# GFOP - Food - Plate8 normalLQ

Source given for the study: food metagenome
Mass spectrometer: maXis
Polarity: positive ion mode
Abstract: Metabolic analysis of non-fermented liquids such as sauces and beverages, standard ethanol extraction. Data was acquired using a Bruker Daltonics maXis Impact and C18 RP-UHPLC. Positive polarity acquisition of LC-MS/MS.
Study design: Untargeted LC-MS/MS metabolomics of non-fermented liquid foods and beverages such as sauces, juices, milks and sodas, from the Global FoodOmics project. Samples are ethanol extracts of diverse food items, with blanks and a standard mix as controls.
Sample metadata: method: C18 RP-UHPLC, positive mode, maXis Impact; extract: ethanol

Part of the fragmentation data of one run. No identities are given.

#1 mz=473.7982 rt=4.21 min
{"peak_list": {"87.0458": 7, "89.0612": 77, "90.0647": 5, "101.0602": 12, "102.0690": 4, "131.0711": 5, "133.0872": 100, "134.0911": 8, "145.0871": 23, "177.1136": 35, "189.1135": 4, "217.1066": 6, "221.1401": 5, "261.1328": 12, "305.1598": 20, "317.1606": 7, "349.1865": 33, "361.1869": 16, "375.2019": 5, "393.2135": 43, "394.2190": 6, "405.2138": 25, "406.2179": 4, "419.2300": 4, "437.2399": 44, "438.2438": 7, "449.2399": 30, "450.2443": 6}}

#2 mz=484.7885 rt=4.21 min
{"peak_list": {"87.0462": 8, "89.0612": 62, "101.0607": 11, "133.0873": 100, "134.0909": 9, "145.0872": 15, "177.1137": 34, "217.1067": 9, "251.0825": 14, "261.1342": 17, "277.0977": 15, "305.1602": 28, "317.1604": 11, "349.1865": 43, "361.1865": 20, "393.2135": 53, "394.2171": 10, "405.2134": 30, "437.2401": 61, "438.2446": 11, "449.2400": 39, "450.2429": 10, "462.2458": 36, "462.7477": 15, "463.2520": 9, "481.2676": 48, "482.2708": 12}}

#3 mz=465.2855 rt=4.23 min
{"peak_list": {"86.0981": 2, "87.0464": 15, "89.0613": 96, "90.0646": 6, "99.0446": 2, "101.0612": 17, "102.0673": 4, "107.0716": 5, "111.0749": 2, "120.0829": 2, "124.0806": 6, "131.0704": 5, "133.0495": 2, "133.0876": 100, "134.0901": 9, "145.0869": 23, "146.0907": 5, "175.0986": 2, "177.1150": 22, "178.1180": 3, "221.1372": 3, "428.2339": 4, "462.2418": 2}}

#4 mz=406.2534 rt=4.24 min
{"peak_list": {"58.0449": 9, "73.0299": 29, "80.0562": 21, "86.0982": 4, "87.0463": 17, "89.0614": 100, "90.0650": 8, "102.0685": 28, "107.0734": 6, "111.0740": 5, "113.0632": 5, "115.0756": 7, "117.0916": 6, "124.0814": 16, "133.0874": 64, "134.0903": 4, "142.0925": 7, "155.1036": 5, "177.1151": 17, "251.0826": 4, "406.2518": 26}}

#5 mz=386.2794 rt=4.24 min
{"peak_list": {"87.0817": 22, "89.0614": 100, "90.0642": 4, "117.0941": 5, "131.1078": 36, "132.1128": 4, "133.0873": 69, "134.0916": 3, "175.0964": 3, "175.1338": 11, "177.1146": 32, "178.1144": 3, "221.1408": 3, "239.1497": 2, "327.2059": 3, "355.8212": 2, "369.2500": 14, "370.2570": 3}}

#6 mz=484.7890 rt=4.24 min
{"peak_list": {"73.0305": 3, "80.0563": 4, "87.0458": 10, "89.0613": 80, "90.0648": 2, "99.0448": 4, "101.0613": 13, "102.0687": 5, "107.0721": 2, "124.0820": 5, "131.0715": 5, "133.0874": 100, "134.0907": 5, "145.0872": 21, "146.0931": 2, "175.0981": 2, "177.1138": 24, "189.1136": 3, "195.1248": 2, "221.1391": 2, "239.1509": 2, "283.1770": 2}}

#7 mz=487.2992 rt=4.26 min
{"peak_list": {"73.0300": 4, "80.0559": 4, "87.0455": 12, "89.0614": 94, "90.0650": 4, "99.0467": 3, "101.0616": 17, "102.0682": 8, "107.0715": 4, "111.0744": 2, "117.0933": 2, "124.0819": 6, "131.0727": 5, "133.0875": 100, "134.0912": 8, "145.0873": 21, "146.0921": 4, "155.1007": 2, "175.0994": 3, "177.1145": 25, "189.1153": 3, "239.1515": 3, "283.1780": 2}}

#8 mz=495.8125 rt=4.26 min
{"peak_list": {"87.0453": 9, "89.0612": 71, "101.0616": 12, "102.0680": 4, "131.0723": 5, "133.0874": 100, "134.0907": 7, "144.0785": 4, "145.0876": 18, "177.1143": 35, "217.1069": 6, "221.1406": 6, "261.1320": 8, "283.1783": 4, "305.1605": 16, "317.1614": 6, "349.1873": 26, "361.1877": 10, "393.2139": 34, "394.2158": 6, "405.2141": 18, "437.2405": 43, "438.2445": 7, "449.2409": 29, "481.2682": 34, "482.2701": 7, "493.2678": 31, "494.2696": 6}}

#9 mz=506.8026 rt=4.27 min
{"peak_list": {"87.0456": 8, "89.0612": 64, "133.0877": 100, "134.0916": 8, "144.0780": 10, "145.0859": 12, "177.1141": 35, "217.1063": 8, "261.1339": 15, "277.1013": 10, "305.1610": 21, "317.1603": 8, "349.1867": 34, "361.1892": 17, "393.2136": 45, "394.2181": 8, "405.2137": 22, "437.2416": 59, "438.2446": 13, "449.2410": 34, "481.2683": 48, "482.2701": 11, "484.2592": 23, "484.7603": 10, "493.2682": 36, "494.2722": 9}}

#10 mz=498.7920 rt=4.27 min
{"peak_list": {"87.0458": 9, "89.0614": 78, "101.0614": 13, "133.0875": 100, "134.0913": 9, "144.0798": 5, "145.0874": 17, "177.1143": 28, "217.1068": 7, "221.1416": 6, "261.1320": 13, "305.1609": 17, "317.1597": 5, "349.1865": 27, "350.1913": 5, "361.1888": 12, "393.2145": 43, "394.2166": 6, "405.2144": 19, "419.2312": 5, "437.2404": 47, "438.2428": 11, "449.2403": 27, "450.2440": 6, "481.2664": 38, "482.2684": 9, "493.2674": 34, "494.2718": 8}}

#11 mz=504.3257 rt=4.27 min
{"peak_list": {"87.0461": 6, "89.0613": 63, "101.0609": 10, "131.0713": 5, "133.0874": 100, "144.0788": 9, "145.0873": 14, "175.0983": 6, "177.1145": 32, "217.1082": 7, "221.1404": 7, "251.0831": 9, "261.1333": 12, "277.0981": 7, "305.1601": 18, "349.1882": 30, "361.1883": 16, "393.2141": 37, "394.2159": 6, "405.2145": 21, "437.2404": 41, "438.2427": 8, "449.2402": 25, "450.2476": 7, "481.2670": 37, "484.2600": 15, "484.7616": 8, "493.2682": 31}}

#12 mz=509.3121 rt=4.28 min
{"peak_list": {"73.0305": 2, "80.0562": 2, "87.0457": 10, "89.0613": 69, "90.0650": 4, "99.0460": 3, "101.0615": 13, "102.0686": 6, "124.0819": 4, "131.0717": 4, "133.0876": 100, "134.0910": 9, "139.0880": 2, "145.0874": 22, "146.0940": 3, "175.0979": 3, "177.1140": 28, "178.1172": 2, "189.1145": 3, "195.1248": 3, "221.1405": 3, "239.1504": 3, "393.2165": 2, "506.2739": 7, "506.7728": 4}}

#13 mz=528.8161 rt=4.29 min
{"peak_list": {"89.0613": 59, "101.0611": 9, "133.0876": 100, "134.0916": 9, "144.0785": 9, "145.0878": 13, "177.1142": 37, "221.1411": 8, "261.1342": 13, "305.1602": 21, "349.1882": 30, "361.1873": 14, "393.2142": 45, "394.2179": 8, "405.2138": 22, "437.2413": 57, "438.2444": 11, "449.2418": 32, "481.2680": 46, "482.2710": 11, "493.2675": 35, "494.2704": 8, "506.2729": 24, "506.7736": 11, "525.2954": 33, "526.2980": 8}}

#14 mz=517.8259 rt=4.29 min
{"peak_list": {"87.0459": 8, "89.0614": 59, "101.0611": 10, "131.0722": 5, "133.0875": 100, "134.0912": 8, "144.0783": 5, "145.0878": 16, "175.0986": 4, "177.1140": 37, "221.1407": 6, "239.1528": 4, "261.1336": 9, "305.1611": 13, "317.1600": 4, "349.1878": 19, "361.1865": 7, "393.2149": 28, "394.2175": 4, "405.2147": 13, "437.2415": 35, "438.2448": 6, "449.2419": 18, "450.2456": 4, "481.2683": 30, "482.2710": 6, "493.2675": 24, "494.2720": 4}}

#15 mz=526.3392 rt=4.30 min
{"peak_list": {"87.0457": 7, "89.0613": 58, "101.0613": 8, "133.0875": 100, "134.0902": 7, "144.0785": 11, "145.0878": 13, "177.1145": 35, "217.1074": 7, "221.1407": 8, "261.1339": 10, "277.0990": 7, "305.1606": 19, "317.1608": 6, "349.1877": 27, "361.1887": 11, "393.2146": 39, "405.2150": 20, "437.2404": 47, "438.2450": 8, "449.2411": 25, "481.2681": 45, "482.2711": 7, "493.2684": 31, "494.2726": 5, "506.2725": 22, "506.7746": 11}}

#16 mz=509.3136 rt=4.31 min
{"peak_list": {"73.0306": 3, "80.0563": 4, "87.0458": 13, "89.0615": 87, "90.0647": 5, "99.0456": 3, "101.0615": 15, "102.0688": 9, "107.0716": 3, "124.0828": 6, "131.0721": 5, "133.0877": 100, "134.0917": 8, "145.0879": 21, "146.0944": 4, "155.1024": 3, "175.0984": 2, "177.1147": 26, "178.1176": 3, "189.1145": 3, "221.1408": 3, "239.1501": 2}}

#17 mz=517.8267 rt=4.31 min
{"peak_list": {"87.0456": 10, "89.0614": 68, "90.0641": 4, "101.0611": 12, "102.0689": 5, "124.0819": 4, "131.0724": 5, "133.0878": 100, "134.0908": 7, "144.0777": 4, "145.0878": 17, "175.0994": 4, "177.1145": 32, "189.1153": 4, "221.1425": 6, "261.1358": 6, "305.1613": 10, "317.1619": 4, "349.1884": 17, "361.1862": 7, "393.2142": 24, "405.2157": 11, "437.2424": 31, "438.2475": 5, "449.2418": 17, "481.2691": 28, "482.2697": 4, "493.2682": 21}}

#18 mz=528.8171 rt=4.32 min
{"peak_list": {"87.0466": 7, "89.0617": 63, "101.0620": 12, "131.0712": 5, "133.0874": 100, "134.0898": 7, "144.0788": 6, "145.0875": 15, "177.1142": 41, "221.1409": 7, "261.1346": 7, "305.1625": 12, "349.1878": 19, "361.1879": 6, "393.2151": 24, "394.2177": 6, "405.2146": 13, "437.2419": 32, "438.2449": 7, "449.2421": 18, "481.2677": 30, "482.2709": 8, "493.2696": 18, "494.2734": 6, "506.2730": 10, "506.7745": 6, "525.2957": 20}}

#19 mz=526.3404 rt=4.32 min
{"peak_list": {"87.0452": 8, "89.0614": 61, "101.0615": 9, "102.0686": 5, "124.0835": 4, "131.0713": 6, "133.0875": 100, "134.0894": 4, "144.0797": 5, "145.0876": 13, "177.1145": 32, "239.1493": 3, "261.1339": 6, "283.1769": 4, "305.1609": 9, "349.1887": 18, "361.1881": 5, "393.2161": 19, "405.2156": 11, "437.2421": 25, "438.2447": 4, "449.2416": 16, "481.2690": 24, "482.2720": 4, "493.2686": 14, "506.2721": 9, "506.7741": 6, "507.2799": 4}}

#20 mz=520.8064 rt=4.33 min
{"peak_list": {"87.0454": 11, "89.0612": 77, "90.0649": 5, "101.0636": 9, "102.0686": 6, "131.0721": 7, "133.0880": 100, "134.0908": 10, "144.0797": 7, "145.0877": 17, "177.1152": 35, "217.1072": 6, "261.1330": 9, "283.1783": 6, "305.1622": 18, "349.1879": 16, "361.1884": 6, "393.2148": 39, "394.2181": 5, "405.2142": 12, "437.2408": 39, "438.2414": 6, "449.2406": 24, "450.2411": 6, "481.2672": 33, "482.2734": 9, "493.2663": 28, "494.2734": 10}}

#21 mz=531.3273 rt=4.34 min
{"peak_list": {"73.0303": 2, "80.0563": 3, "87.0454": 9, "89.0616": 75, "90.0643": 4, "99.0461": 3, "101.0614": 11, "102.0695": 6, "107.0716": 2, "124.0820": 5, "131.0720": 5, "133.0878": 100, "134.0911": 8, "145.0880": 18, "146.0931": 3, "155.1019": 2, "175.0983": 3, "177.1146": 28, "178.1174": 3, "189.1144": 3, "195.1256": 2, "221.1416": 3, "239.1523": 2}}

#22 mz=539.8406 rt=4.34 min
{"peak_list": {"87.0461": 7, "89.0615": 61, "101.0615": 9, "102.0690": 4, "131.0721": 5, "133.0877": 100, "134.0909": 7, "144.0788": 4, "145.0880": 14, "177.1148": 33, "221.1415": 7, "239.1519": 4, "261.1349": 7, "283.1793": 4, "305.1609": 11, "349.1882": 15, "361.1885": 6, "393.2154": 23, "405.2158": 8, "437.2416": 29, "438.2458": 5, "449.2418": 14, "481.2692": 29, "482.2737": 4, "493.2693": 18, "525.2960": 21, "526.2991": 4, "537.2958": 18}}

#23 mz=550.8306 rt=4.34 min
{"peak_list": {"89.0615": 57, "101.0619": 7, "133.0877": 100, "134.0914": 7, "144.0789": 8, "145.0879": 11, "177.1147": 38, "221.1421": 7, "261.1347": 9, "305.1610": 16, "349.1883": 25, "361.1884": 8, "393.2155": 33, "405.2162": 14, "437.2425": 46, "438.2452": 8, "449.2426": 19, "481.2694": 46, "482.2727": 11, "493.2699": 25, "494.2732": 7, "525.2956": 36, "526.2990": 8, "528.2870": 16, "528.7886": 7, "537.2962": 27, "538.2999": 7}}

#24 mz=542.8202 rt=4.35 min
{"peak_list": {"87.0456": 7, "89.0615": 65, "101.0617": 9, "102.0688": 4, "131.0725": 5, "133.0878": 100, "134.0908": 8, "144.0786": 7, "145.0879": 13, "177.1147": 34, "221.1413": 5, "261.1342": 8, "305.1616": 13, "349.1883": 19, "361.1893": 7, "393.2150": 27, "405.2151": 10, "437.2424": 36, "438.2466": 7, "449.2424": 16, "481.2689": 37, "482.2722": 9, "493.2689": 21, "494.2729": 6, "525.2959": 27, "526.2988": 8, "537.2961": 21, "538.3001": 6}}

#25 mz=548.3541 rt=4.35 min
{"peak_list": {"87.0461": 7, "89.0618": 62, "101.0615": 8, "133.0878": 100, "134.0908": 8, "144.0794": 12, "145.0877": 16, "166.0926": 6, "177.1143": 40, "221.1411": 8, "261.1348": 10, "305.1617": 15, "349.1888": 25, "361.1879": 8, "393.2153": 32, "405.2156": 14, "437.2421": 40, "438.2471": 7, "449.2426": 19, "481.2695": 44, "482.2725": 8, "493.2704": 27, "525.2963": 33, "526.3004": 7, "528.2886": 14, "528.7890": 7, "537.2966": 26, "538.3041": 6}}

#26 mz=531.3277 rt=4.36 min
{"peak_list": {"73.0307": 3, "80.0566": 3, "87.0457": 9, "89.0618": 85, "90.0653": 4, "99.0464": 3, "101.0617": 11, "102.0691": 7, "107.0718": 3, "117.0923": 2, "124.0829": 6, "131.0725": 6, "133.0880": 100, "134.0913": 8, "145.0885": 16, "146.0941": 4, "155.1014": 2, "175.0989": 2, "177.1147": 25, "178.1177": 3, "189.1156": 3, "221.1425": 4, "283.1800": 2}}

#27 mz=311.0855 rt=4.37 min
{"peak_list": {"92.0513": 16, "108.0461": 35, "109.0492": 2, "110.0611": 3, "125.0613": 3, "127.0524": 4, "141.0552": 4, "154.0635": 11, "155.0706": 8, "156.0137": 38, "156.0791": 100, "157.0162": 3, "157.0820": 7, "173.0610": 7, "218.0258": 8, "230.0831": 5, "245.1064": 13, "311.0858": 18}}

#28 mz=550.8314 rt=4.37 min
{"peak_list": {"80.0561": 3, "87.0460": 8, "89.0616": 61, "90.0646": 2, "99.0457": 2, "101.0612": 9, "102.0695": 6, "124.0828": 5, "131.0726": 5, "133.0879": 100, "134.0914": 4, "145.0879": 17, "146.0945": 3, "155.1009": 2, "175.0991": 4, "177.1149": 31, "189.1160": 3, "195.1269": 2, "221.1410": 4, "239.1529": 2, "283.1794": 2, "393.2169": 2, "437.2431": 2, "481.2684": 2, "525.2965": 2}}

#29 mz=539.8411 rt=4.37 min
{"peak_list": {"87.0454": 9, "89.0615": 66, "101.0597": 6, "102.0696": 4, "131.0712": 5, "133.0877": 100, "134.0906": 5, "144.0779": 5, "145.0884": 13, "177.1146": 33, "202.1088": 4, "221.1400": 7, "261.1373": 6, "305.1633": 7, "349.1882": 10, "361.1910": 6, "393.2148": 20, "394.2139": 6, "405.2145": 9, "437.2436": 25, "438.2490": 5, "449.2477": 8, "481.2709": 20, "482.2689": 5, "493.2663": 15, "525.2972": 15, "526.2953": 4, "537.2921": 13}}

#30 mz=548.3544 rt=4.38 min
{"peak_list": {"80.0561": 4, "87.0456": 9, "89.0617": 71, "99.0463": 2, "101.0619": 10, "102.0686": 7, "107.0722": 2, "117.0919": 2, "124.0817": 5, "131.0722": 6, "133.0876": 100, "134.0918": 4, "145.0875": 16, "146.0954": 2, "155.1002": 2, "175.0984": 3, "177.1153": 28, "189.1152": 4, "195.1246": 2, "221.1406": 3, "239.1524": 2, "283.1777": 2, "349.1898": 2, "437.2397": 4, "481.2719": 3, "525.2959": 3, "528.2849": 2, "537.2947": 3}}

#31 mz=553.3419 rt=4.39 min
{"peak_list": {"73.0303": 2, "80.0563": 2, "87.0460": 12, "89.0617": 77, "90.0652": 4, "99.0463": 3, "101.0617": 11, "102.0691": 7, "107.0724": 3, "117.0936": 2, "124.0827": 6, "131.0727": 5, "133.0880": 100, "134.0913": 7, "139.0872": 2, "145.0882": 17, "146.0946": 3, "155.1012": 3, "175.0999": 4, "177.1151": 31, "178.1184": 3, "189.1152": 3, "195.1244": 2, "221.1426": 4, "239.1528": 3}}

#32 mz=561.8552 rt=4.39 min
{"peak_list": {"87.0461": 8, "89.0618": 59, "101.0619": 9, "102.0690": 4, "131.0726": 5, "133.0879": 100, "134.0915": 7, "144.0794": 6, "145.0875": 14, "175.0988": 5, "177.1148": 37, "221.1409": 7, "261.1346": 5, "283.1806": 4, "305.1617": 8, "349.1883": 13, "361.1899": 4, "393.2150": 18, "405.2157": 7, "437.2431": 25, "438.2474": 4, "449.2438": 10, "481.2701": 26, "482.2725": 5, "493.2695": 14, "525.2969": 22, "526.3013": 4, "537.2960": 14}}

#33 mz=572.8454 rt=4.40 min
{"peak_list": {"87.0462": 7, "89.0618": 52, "101.0616": 8, "131.0726": 6, "133.0879": 100, "134.0916": 7, "144.0795": 10, "145.0881": 10, "177.1151": 38, "221.1422": 8, "261.1358": 6, "305.1617": 10, "349.1881": 18, "361.1900": 7, "393.2167": 24, "405.2156": 11, "437.2429": 30, "438.2456": 6, "449.2433": 14, "481.2703": 36, "482.2735": 8, "493.2701": 19, "525.2958": 31, "526.2985": 8, "537.2966": 21, "550.3013": 7, "569.3250": 22, "570.3278": 6}}

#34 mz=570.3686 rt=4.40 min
{"peak_list": {"87.0460": 8, "89.0617": 54, "101.0620": 8, "131.0728": 5, "133.0883": 100, "134.0910": 6, "144.0789": 10, "145.0882": 12, "177.1148": 36, "221.1410": 10, "239.1530": 5, "261.1352": 6, "305.1626": 10, "349.1894": 15, "361.1882": 5, "393.2167": 22, "405.2153": 8, "437.2435": 28, "438.2473": 5, "449.2434": 13, "481.2693": 32, "482.2717": 5, "493.2718": 15, "525.2959": 29, "526.2985": 5, "537.2961": 19, "538.3017": 5, "550.3018": 7}}

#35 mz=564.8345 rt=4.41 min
{"peak_list": {"87.0468": 8, "89.0615": 64, "90.0650": 4, "101.0617": 9, "102.0686": 5, "131.0740": 6, "133.0882": 100, "134.0921": 8, "144.0792": 8, "145.0885": 11, "177.1148": 34, "221.1403": 6, "239.1526": 4, "261.1311": 5, "305.1620": 8, "349.1882": 13, "361.1870": 5, "393.2162": 16, "405.2154": 4, "437.2434": 23, "449.2419": 10, "481.2701": 29, "482.2738": 4, "493.2700": 16, "525.2963": 24, "526.2993": 6, "537.3001": 15, "538.3036": 5}}

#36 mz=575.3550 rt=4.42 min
{"peak_list": {"80.0564": 3, "87.0461": 9, "89.0617": 59, "90.0653": 4, "99.0459": 2, "101.0616": 9, "102.0693": 7, "107.0717": 2, "124.0828": 6, "131.0726": 6, "133.0880": 100, "134.0914": 7, "145.0881": 15, "146.0947": 3, "155.1020": 3, "175.0994": 4, "177.1149": 31, "178.1184": 3, "189.1158": 3, "221.1415": 4, "239.1530": 2, "572.3164": 4, "572.8162": 3}}

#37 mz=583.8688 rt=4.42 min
{"peak_list": {"87.0465": 6, "89.0617": 51, "101.0617": 8, "131.0723": 5, "133.0882": 100, "134.0920": 7, "144.0789": 5, "145.0884": 12, "175.0989": 4, "177.1151": 39, "178.1190": 4, "221.1426": 8, "239.1522": 4, "261.1356": 4, "283.1801": 4, "305.1611": 7, "349.1897": 10, "393.2158": 14, "405.2152": 5, "437.2429": 20, "449.2440": 8, "481.2698": 22, "493.2708": 10, "525.2970": 20, "526.3008": 4, "537.2975": 11, "569.3239": 14, "581.3248": 13}}

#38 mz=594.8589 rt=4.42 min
{"peak_list": {"89.0618": 54, "101.0614": 7, "133.0880": 100, "134.0913": 7, "144.0792": 10, "145.0882": 9, "166.0926": 7, "177.1149": 39, "221.1419": 9, "261.1351": 7, "305.1621": 12, "349.1895": 18, "393.2166": 23, "405.2154": 10, "437.2437": 33, "438.2470": 6, "449.2441": 13, "481.2699": 37, "482.2725": 9, "493.2701": 17, "525.2972": 37, "526.3005": 9, "537.2977": 21, "569.3234": 27, "570.3260": 6, "572.3163": 8, "581.3243": 20, "582.3270": 6}}

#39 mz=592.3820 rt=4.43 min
{"peak_list": {"87.0459": 6, "89.0617": 57, "101.0618": 7, "131.0723": 6, "133.0879": 100, "134.0915": 7, "144.0794": 11, "145.0882": 11, "166.0923": 8, "177.1151": 44, "221.1418": 9, "261.1346": 6, "305.1625": 11, "349.1888": 17, "393.2166": 22, "405.2176": 9, "437.2433": 29, "449.2432": 12, "481.2709": 38, "482.2735": 7, "493.2703": 17, "525.2972": 32, "526.3016": 6, "537.2977": 18, "569.3240": 26, "570.3268": 6, "572.3149": 7, "581.3243": 20}}

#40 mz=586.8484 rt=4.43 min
{"peak_list": {"87.0466": 7, "89.0617": 57, "101.0617": 9, "131.0726": 5, "133.0880": 100, "134.0911": 8, "144.0793": 7, "145.0883": 12, "175.1001": 5, "177.1152": 36, "221.1421": 7, "261.1343": 5, "305.1617": 8, "349.1896": 12, "393.2155": 14, "405.2184": 6, "437.2427": 20, "438.2472": 5, "449.2434": 8, "481.2694": 27, "482.2731": 6, "493.2698": 11, "525.2967": 23, "526.2999": 7, "537.2975": 15, "569.3241": 17, "570.3297": 5, "581.3234": 14}}

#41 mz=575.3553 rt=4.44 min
{"peak_list": {"73.0305": 2, "87.0462": 10, "89.0616": 68, "90.0654": 4, "101.0618": 12, "102.0691": 7, "124.0834": 7, "131.0722": 4, "133.0878": 100, "134.0912": 7, "139.0892": 2, "145.0884": 16, "146.0954": 3, "155.1026": 3, "175.0993": 4, "177.1152": 28, "178.1188": 2, "221.1433": 4}}

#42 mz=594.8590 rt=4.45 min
{"peak_list": {"87.0463": 8, "89.0617": 53, "90.0652": 2, "101.0619": 8, "102.0693": 5, "124.0819": 5, "131.0725": 6, "133.0882": 100, "134.0913": 5, "144.0791": 2, "145.0878": 13, "146.0950": 2, "155.1030": 4, "175.0995": 5, "177.1151": 35, "189.1156": 3, "221.1421": 5, "239.1531": 3, "283.1786": 3, "349.1883": 2, "393.2163": 3, "437.2437": 5, "481.2700": 5, "493.2692": 2, "525.2962": 5, "537.2963": 3, "569.3235": 4, "581.3247": 3}}

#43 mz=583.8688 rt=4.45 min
{"peak_list": {"87.0450": 6, "89.0617": 60, "101.0612": 7, "131.0717": 9, "133.0880": 100, "134.0918": 9, "144.0793": 6, "145.0882": 17, "166.0938": 4, "175.1008": 4, "177.1149": 37, "178.1179": 4, "221.1418": 6, "239.1521": 4, "305.1599": 4, "349.1873": 9, "393.2163": 12, "405.2116": 5, "437.2397": 15, "449.2430": 6, "481.2680": 13, "493.2681": 9, "525.2994": 19, "526.3005": 5, "537.2958": 8, "558.0287": 4, "569.3243": 13, "581.3253": 10}}

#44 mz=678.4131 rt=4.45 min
{"peak_list": {"87.0455": 5, "89.0619": 45, "90.0658": 3, "101.0610": 10, "124.0825": 2, "131.0728": 6, "133.0881": 100, "134.0908": 7, "145.0889": 12, "175.0993": 5, "177.1152": 35, "178.1181": 4, "189.1151": 4, "195.1256": 3, "221.1412": 6, "239.1525": 4, "283.1794": 4, "327.2064": 3, "371.2336": 3, "619.3515": 3, "619.8549": 3, "675.3766": 5, "675.8780": 3}}

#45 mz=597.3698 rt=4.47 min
{"peak_list": {"80.0565": 3, "87.0462": 9, "89.0619": 66, "90.0653": 3, "99.0457": 2, "101.0618": 9, "102.0692": 8, "107.0724": 2, "117.0938": 2, "124.0825": 5, "131.0725": 5, "133.0882": 100, "134.0918": 7, "145.0888": 14, "146.0944": 3, "155.1016": 3, "175.0994": 5, "177.1154": 30, "178.1187": 3, "189.1152": 3, "221.1411": 4, "239.1536": 3}}

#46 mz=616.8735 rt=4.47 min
{"peak_list": {"87.0458": 7, "89.0618": 57, "101.0621": 7, "131.0734": 6, "133.0881": 100, "134.0913": 6, "144.0797": 10, "145.0882": 11, "166.0934": 7, "177.1154": 46, "221.1419": 10, "305.1628": 9, "349.1904": 13, "393.2171": 17, "405.2146": 6, "437.2431": 22, "449.2434": 7, "481.2707": 28, "482.2737": 7, "493.2703": 12, "525.2988": 30, "526.3018": 7, "537.2971": 15, "540.0153": 13, "569.3245": 23, "570.3260": 7, "581.3246": 16, "613.3519": 16}}

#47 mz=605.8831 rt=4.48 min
{"peak_list": {"87.0462": 7, "89.0616": 53, "101.0611": 8, "131.0729": 7, "133.0882": 100, "134.0923": 6, "144.0793": 6, "145.0878": 12, "175.0990": 5, "177.1155": 37, "178.1188": 4, "189.1165": 4, "221.1421": 6, "283.1801": 3, "305.1621": 5, "349.1902": 7, "361.1923": 3, "393.2163": 10, "405.2201": 3, "437.2448": 12, "449.2434": 5, "481.2712": 16, "493.2694": 6, "525.2981": 16, "537.2994": 9, "569.3253": 14, "570.3261": 3, "581.3230": 8}}

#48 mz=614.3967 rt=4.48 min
{"peak_list": {"87.0455": 8, "89.0620": 55, "101.0615": 8, "102.0701": 5, "131.0731": 6, "133.0883": 100, "134.0920": 4, "144.0798": 6, "145.0883": 11, "166.0931": 5, "175.1000": 5, "177.1154": 36, "221.1429": 7, "305.1625": 5, "349.1897": 8, "393.2158": 11, "405.2200": 5, "437.2455": 12, "449.2451": 5, "481.2701": 15, "482.2733": 4, "493.2705": 8, "525.2985": 18, "526.2999": 5, "537.2997": 9, "569.3252": 15, "570.3248": 4, "581.3259": 11}}

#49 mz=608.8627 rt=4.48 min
{"peak_list": {"87.0465": 8, "89.0617": 58, "101.0614": 9, "102.0698": 4, "131.0719": 5, "133.0883": 100, "134.0922": 7, "144.0773": 6, "145.0884": 13, "175.0977": 4, "177.1155": 31, "178.1174": 4, "221.1409": 5, "283.1790": 4, "305.1632": 6, "349.1886": 9, "393.2149": 8, "405.2226": 4, "437.2432": 17, "449.2454": 5, "481.2699": 17, "482.2713": 4, "493.2735": 10, "525.2992": 19, "526.2991": 4, "537.2982": 10, "569.3256": 16, "581.3264": 8}}

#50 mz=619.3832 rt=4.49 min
{"peak_list": {"87.0464": 9, "89.0619": 59, "90.0659": 3, "101.0618": 8, "102.0697": 6, "124.0833": 5, "131.0722": 5, "133.0883": 100, "134.0918": 7, "145.0889": 15, "146.0957": 4, "155.1026": 4, "175.0998": 5, "177.1154": 33, "178.1190": 3, "189.1159": 3, "221.1420": 4, "331.9615": 3, "393.9781": 5, "413.9839": 4, "415.9803": 4, "455.9962": 5, "476.0039": 7, "477.9987": 11, "540.0162": 30, "541.0185": 3, "558.0278": 10, "616.3411": 3}}

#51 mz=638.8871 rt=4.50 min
{"peak_list": {"87.0464": 7, "89.0619": 52, "101.0623": 6, "133.0882": 100, "134.0918": 8, "144.0792": 13, "145.0883": 9, "166.0932": 8, "177.1154": 40, "221.1425": 9, "305.1638": 9, "349.1888": 12, "393.2164": 17, "405.2174": 6, "437.2440": 22, "449.2444": 8, "481.2709": 29, "482.2749": 7, "493.2709": 12, "525.2974": 32, "526.3015": 8, "537.2991": 14, "569.3254": 26, "570.3257": 7, "581.3245": 16, "613.3521": 19, "614.3546": 6, "625.3511": 15}}
